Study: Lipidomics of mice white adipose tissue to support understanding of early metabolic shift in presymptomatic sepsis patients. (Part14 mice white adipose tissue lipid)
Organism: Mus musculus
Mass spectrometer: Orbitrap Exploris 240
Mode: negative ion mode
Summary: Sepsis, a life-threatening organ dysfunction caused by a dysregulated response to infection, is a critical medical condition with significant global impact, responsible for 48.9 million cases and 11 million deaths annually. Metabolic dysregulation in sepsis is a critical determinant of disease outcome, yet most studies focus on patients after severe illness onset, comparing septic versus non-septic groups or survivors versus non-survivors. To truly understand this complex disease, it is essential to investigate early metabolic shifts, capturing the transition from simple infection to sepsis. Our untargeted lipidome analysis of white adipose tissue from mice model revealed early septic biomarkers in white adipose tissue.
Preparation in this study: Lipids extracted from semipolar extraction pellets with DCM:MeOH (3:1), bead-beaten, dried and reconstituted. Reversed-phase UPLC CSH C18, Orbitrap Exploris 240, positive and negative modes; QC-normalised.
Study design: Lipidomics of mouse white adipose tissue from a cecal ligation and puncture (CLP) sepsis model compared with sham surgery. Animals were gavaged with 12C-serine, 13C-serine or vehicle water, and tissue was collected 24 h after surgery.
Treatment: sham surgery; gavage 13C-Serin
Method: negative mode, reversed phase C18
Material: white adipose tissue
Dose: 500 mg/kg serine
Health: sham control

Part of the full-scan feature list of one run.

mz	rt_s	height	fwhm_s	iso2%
220.814	33	9.4e6	3	-
218.817	33	9.2e6	3	-
241.824	33	3.1e6	2	-
222.811	33	3.1e6	3	-
298.943	36	1.9e7	3	4
206.973	36	6.1e6	5	2
328.995	38	7.7e6	4	7
223.028	38	1.4e7	5	-
311.002	38	2.7e6	5	11
357.007	40	4.4e6	5	10
281.010	40	2.9e6	6	-
385.021	43	8.1e6	4	15
403.945	43	7.1e6	4	46
413.974	43	3.8e6	5	16
297.047	44	1.0e7	5	-
202.079	45	3.2e6	8	-
532.038	46	2.0e7	5	27
223.028	46	1.5e7	5	-
383.982	46	1.4e7	5	12
225.008	46	7.1e6	4	-
239.060	46	6.0e6	3	-
355.028	46	2.9e7	5	10
431.026	46	3.1e6	4	14
608.036	46	3.0e6	5	33
373.953	47	1.6e7	5	43
363.924	48	5.6e6	5	73
578.043	48	6.9e6	3	26
401.034	49	2.1e7	4	11
624.049	49	1.2e7	3	32
595.095	49	1.0e7	3	30
614.020	49	9.2e6	3	59
371.066	49	3.7e6	5	17
419.959	49	3.3e6	4	39
818.110	49	2.6e6	3	-
409.930	50	3.2e6	5	82
477.964	51	2.9e6	7	53
652.062	52	4.4e6	3	33
459.040	52	2.5e6	8	20
299.026	53	3.6e6	5	-
429.047	53	2.4e7	5	15
447.972	53	1.7e7	5	47
458.000	53	1.3e7	5	17
680.075	53	8.8e6	3	43
437.943	53	7.3e6	5	73
415.032	55	2.7e6	3	14
223.028	58	3.5e6	5	-
489.014	60	3.3e6	4	21
507.939	60	2.7e6	4	52
313.078	61	5.7e6	3	13
505.045	63	1.6e7	3	19
513.941	63	4.8e6	3	82
523.969	63	4.7e6	3	52
389.076	64	5.4e7	3	18
435.082	64	2.8e7	3	20
833.071	64	6.8e6	3	37
425.053	64	4.3e6	3	46
202.079	64	3.6e6	4	-
868.050	64	2.6e6	3	-
830.095	65	7.5e6	3	-
503.066	65	2.8e7	5	18
532.019	65	1.2e7	5	23
828.113	65	9.1e6	4	-
373.045	65	5.7e6	4	16
521.991	66	1.7e7	6	51
511.962	67	7.4e6	5	82
489.050	76	3.0e6	4	20
507.975	76	2.6e6	4	52
533.058	81	6.6e6	4	28
551.983	81	5.2e6	4	59
587.960	81	3.1e6	4	95
562.012	81	2.8e6	3	28
521.991	82	6.0e6	5	52
503.066	82	7.1e6	6	27
511.962	82	3.1e6	5	79
532.019	82	3.0e6	6	22
581.957	83	5.8e6	3	62
563.033	83	5.8e6	3	29
571.929	83	2.9e6	3	90
591.986	83	2.6e6	3	27
447.064	84	5.6e6	3	25
297.047	84	5.0e6	6	-
225.008	84	4.6e6	4	-
577.085	85	3.3e7	6	26
606.038	85	9.5e6	8	27
1014.125	85	4.5e6	6	-
1012.126	85	4.0e6	6	-
573.390	85	3.5e6	4	8
223.028	85	3.5e7	4	-
239.060	85	3.1e7	4	-
976.150	85	1.2e7	5	82
463.095	85	7.8e6	3	27
202.079	85	4.5e6	5	-
224.027	85	4.2e6	4	-
240.059	85	3.7e6	4	-
993.202	85	3.4e6	5	81
241.057	85	3.3e6	3	-
225.025	85	3.1e6	4	-
373.045	86	3.5e7	4	18
509.100	86	3.7e6	3	25
596.009	88	1.4e7	8	56
585.981	88	8.4e6	8	87
655.061	95	3.3e6	4	32
683.057	101	2.5e6	4	36
596.009	107	3.3e6	9	59
473.073	108	5.3e6	4	16
491.998	108	2.7e6	5	50
626.002	110	2.6e6	5	64
447.064	112	2.7e6	3	26
206.973	112	2.6e6	30	-
299.026	112	2.5e6	3	-
659.999	119	7.9e6	10	101
663.995	119	3.1e6	10	-
299.026	120	3.2e6	4	-
371.066	120	2.5e6	4	16
651.104	120	2.6e7	9	36
202.079	120	5.3e6	5	-
1162.162	120	4.6e6	7	60
1160.164	120	3.7e6	7	-
239.060	121	1.1e8	5	-
223.028	121	6.9e7	5	-
313.078	121	5.1e7	5	13
581.140	121	2.2e7	4	33
240.059	121	1.4e7	5	6
241.056	121	1.2e7	5	-
1124.187	121	9.3e6	6	101
224.027	121	8.6e6	5	6
297.047	121	6.9e6	5	-
225.025	121	6.8e6	5	-
1141.239	121	3.1e6	5	91
571.111	122	3.4e6	7	61
680.057	123	6.8e6	9	35
523.062	123	4.4e6	4	30
670.028	124	9.9e6	10	70
454.134	128	4.9e6	3	60
490.111	128	2.9e6	3	94
595.101	129	3.6e6	5	37
671.099	129	3.5e6	3	50
523.061	129	3.1e6	3	28
445.238	129	3.6e6	7	-
667.533	130	2.8e7	3	9
371.066	130	4.5e6	6	18
666.536	131	6.2e6	4	-
567.088	133	1.0e8	3	34
521.082	133	2.9e7	3	32
454.134	133	5.9e6	3	58
206.973	133	2.8e6	13	-
507.121	134	6.0e6	8	25
557.059	134	5.9e6	3	62
1044.172	134	2.5e6	3	52
490.111	134	2.5e6	4	100
202.079	134	2.5e6	4	-
635.075	135	5.6e6	3	26
299.026	135	4.1e6	4	-
655.976	135	2.9e6	3	64
637.051	135	2.5e6	3	39
671.099	136	1.6e7	4	46
447.064	137	5.5e6	5	23
651.105	137	2.6e6	5	-
672.005	138	2.9e6	3	67
653.080	138	2.7e6	3	34
577.084	140	2.2e7	3	29
585.980	140	1.3e7	3	86
596.009	140	1.2e7	4	52
589.975	140	3.9e6	3	-
497.093	140	1.6e7	5	52
976.150	140	7.5e6	3	86
923.238	141	1.5e7	3	70
575.109	141	3.8e6	5	-
461.116	142	7.9e8	5	27
465.111	142	2.0e7	5	8
202.079	142	1.6e7	5	-
203.087	142	5.6e6	5	-
417.072	142	4.4e6	5	23
606.038	142	4.1e6	5	-
507.121	142	3.7e8	7	28
442.071	142	3.8e6	5	-
371.065	142	2.6e6	5	-
279.233	143	2.7e6	5	-
311.168	144	3.3e6	3	-
325.184	144	3.3e6	4	-
450.103	144	2.9e6	5	-
206.973	144	2.8e6	31	-
567.088	144	1.1e7	3	31
440.074	144	3.2e6	5	-
671.099	145	4.6e7	4	49
717.105	145	2.7e7	3	52
389.076	145	1.2e7	7	18
445.084	146	3.4e6	4	25
373.045	146	2.9e6	4	15
707.075	146	2.5e6	4	70
623.090	148	2.7e6	4	33
607.059	156	2.7e6	4	27
671.099	160	2.8e6	3	45
670.028	168	3.0e6	5	67
651.104	168	2.6e6	5	34
746.045	173	5.8e6	9	-
725.122	173	1.9e7	8	45
744.047	173	7.8e6	9	-
734.018	173	6.3e6	9	-
737.016	173	3.4e6	9	-
1272.225	175	5.8e6	7	-
298.047	175	4.0e6	5	-
681.155	175	3.8e6	5	45
1289.277	175	2.5e6	6	-
313.078	176	2.2e8	5	14
655.159	176	1.1e8	5	44
239.060	176	4.0e7	5	-
223.028	176	2.0e7	5	-
297.047	176	2.0e7	5	-
387.097	176	1.8e7	5	17
202.079	176	6.4e6	6	-
240.059	176	6.1e6	5	8
1310.201	176	4.2e6	8	58
241.056	176	4.1e6	5	-
1308.203	176	2.9e6	8	-
299.043	176	2.8e6	5	-
203.087	176	2.6e6	6	-
645.130	177	6.6e6	8	79
738.014	178	2.7e6	8	-
736.016	179	6.2e6	9	-
745.048	179	4.6e6	9	-
747.045	179	3.0e6	9	-
754.075	179	4.6e6	9	50
745.117	181	2.6e6	6	51
595.101	181	1.7e7	3	40
482.166	181	4.9e6	3	58
492.194	181	3.0e6	3	31
725.122	186	3.7e6	3	41
744.047	186	2.6e6	3	76
597.100	187	3.1e6	3	-
655.068	187	2.5e6	3	49
745.118	188	4.1e6	3	55
723.595	189	4.6e7	3	11
722.598	189	1.0e7	3	-
325.184	189	4.5e6	5	5
311.169	189	4.2e6	5	4
473.270	189	3.0e6	6	5
393.277	189	2.9e6	4	34
281.249	190	2.7e6	4	-
671.099	191	1.7e7	5	49
641.107	192	2.7e7	3	41
373.045	192	6.7e6	8	17
482.166	192	4.5e6	4	62
647.109	194	9.8e6	4	71
725.125	194	9.4e6	4	34
710.049	194	3.9e6	3	37
521.082	195	7.9e7	4	34
611.132	195	2.8e7	4	39
581.140	195	1.8e7	8	36
657.137	195	8.2e6	4	40
700.020	195	5.7e6	4	72
1224.272	195	4.9e6	3	63
567.088	195	3.8e6	4	29
681.096	195	3.6e6	3	40
1223.271	195	3.4e6	3	-
737.993	195	3.1e6	3	41
674.128	195	3.0e6	4	-
735.996	195	2.8e6	3	-
202.079	195	5.3e6	5	-
203.087	195	2.4e6	4	-
445.084	196	2.0e8	4	26
535.135	196	1.9e7	4	38
651.103	196	1.7e7	5	37
571.111	196	9.4e6	4	64
449.079	196	4.5e6	4	-
1124.187	196	2.7e6	3	84
670.028	197	1.7e7	5	66
680.057	197	8.5e6	5	43
659.999	197	7.9e6	5	96
663.994	197	3.1e6	5	17
744.047	198	2.5e6	6	61
731.066	200	4.8e6	3	57
641.107	200	2.4e6	3	38
717.105	201	6.6e6	3	52
671.099	201	4.6e6	3	46
521.082	208	1.7e8	3	32
611.132	208	4.7e7	3	41
671.099	208	1.6e7	3	45
725.125	208	1.4e7	5	-
727.097	208	1.3e7	5	45
657.138	208	1.1e7	4	41
567.088	208	1.1e7	3	28
647.109	208	1.0e7	4	76
1276.184	208	8.6e6	4	-
756.054	208	6.8e6	5	42
674.128	208	6.0e6	5	44
202.079	208	4.7e6	5	-
593.122	208	3.8e6	3	31
746.025	209	1.2e7	6	77
737.994	209	1.0e7	5	36
735.996	209	8.9e6	5	-
785.092	211	2.5e6	4	46
759.987	212	3.4e6	4	79
741.062	212	3.0e6	4	54
707.076	212	2.8e6	4	80
681.078	214	3.3e6	4	37
700.002	214	2.5e6	3	66
689.974	214	2.5e6	4	94
799.141	224	1.2e7	14	53
719.149	224	1.1e7	6	-
224.027	224	4.8e6	4	-
1420.263	224	4.6e6	6	-
729.177	225	2.6e8	4	54
313.078	225	1.5e8	4	13
239.060	225	1.0e8	4	-
387.097	225	6.1e7	4	20
223.028	225	4.5e7	4	-
240.059	225	1.4e7	4	4
297.047	225	1.3e7	4	-
241.056	225	1.0e7	4	-
721.147	225	9.1e6	6	30
202.079	225	8.9e6	5	-
720.149	225	8.6e6	5	-
1422.263	225	7.1e6	6	52
755.174	225	6.5e6	4	53
1438.316	225	4.5e6	4	93
225.025	225	4.1e6	4	-
1456.240	225	4.0e6	5	-
203.087	225	3.4e6	4	-
1437.315	225	2.8e6	5	-
298.047	225	2.5e6	4	-
357.014	226	2.6e6	5	15
519.103	227	2.7e7	5	31
447.064	227	4.1e6	5	23
669.120	227	4.8e6	3	44
828.094	228	3.2e6	12	-
808.037	229	6.1e6	16	110
818.065	229	6.1e6	16	78
595.101	233	9.6e6	5	39
774.039	233	4.9e6	4	86
784.068	233	4.2e6	4	44
755.114	233	3.1e6	4	48
715.125	237	5.2e6	5	51
671.099	241	4.9e6	4	49
595.101	242	5.6e7	5	42
641.107	242	4.0e6	4	40
803.104	242	3.6e6	5	65
731.066	242	3.5e6	4	56
505.051	242	3.0e6	5	31
721.127	243	4.1e6	5	89
784.068	243	3.4e6	5	43
774.039	244	2.9e6	5	88
655.159	246	4.9e6	6	42
431.032	247	2.4e6	3	24
223.028	247	5.7e6	4	-
818.065	247	5.4e6	5	78
297.047	247	3.3e6	5	-
808.036	247	2.9e6	5	109
828.094	247	2.6e6	5	60
745.118	248	2.8e6	4	51
739.156	250	7.0e6	5	41
748.052	250	5.1e6	5	98
758.080	250	4.4e6	5	71
810.035	255	3.4e6	5	45
818.065	255	3.3e6	5	78
799.141	255	3.1e6	5	49
808.037	255	2.9e6	5	-
924.037	261	3.2e6	6	77
916.006	262	5.8e6	7	51
914.009	262	4.7e6	7	-
905.113	263	3.3e6	7	62
803.105	264	4.4e6	6	-
804.106	264	3.9e6	6	36
743.139	265	6.1e7	5	61
860.066	265	3.3e6	10	63
671.099	265	2.7e7	8	50
850.037	265	5.5e6	11	88
831.113	265	3.4e6	10	58
784.050	267	3.2e6	5	42
1188.251	267	3.1e6	4	74
1187.251	267	2.6e6	4	-
1098.201	267	2.5e6	4	65
755.096	267	9.4e6	6	46
774.021	267	6.6e6	6	71
763.992	268	7.5e6	6	105
755.961	268	2.6e6	6	57
731.066	284	2.8e6	4	40
885.053	284	4.5e6	16	-
874.160	285	7.3e6	13	-
803.196	286	3.6e8	5	62
239.060	286	3.1e8	5	-
223.028	286	1.2e8	5	-
313.078	286	5.6e7	5	13
240.059	286	4.1e7	5	5
387.097	286	3.2e7	5	18
241.056	286	3.1e7	5	5
224.027	286	1.7e7	5	7
793.168	286	1.3e7	7	86
225.025	286	1.2e7	5	-
202.079	286	8.7e6	5	-
829.193	286	6.9e6	5	61
203.087	286	3.2e6	5	-
297.047	286	4.5e6	6	-
873.159	288	1.0e7	13	-
875.158	290	6.1e6	13	-
902.113	290	2.8e6	13	63
884.053	291	6.6e6	16	-
892.084	291	5.3e6	14	92
886.051	291	3.1e6	15	31
882.055	292	5.3e6	16	-
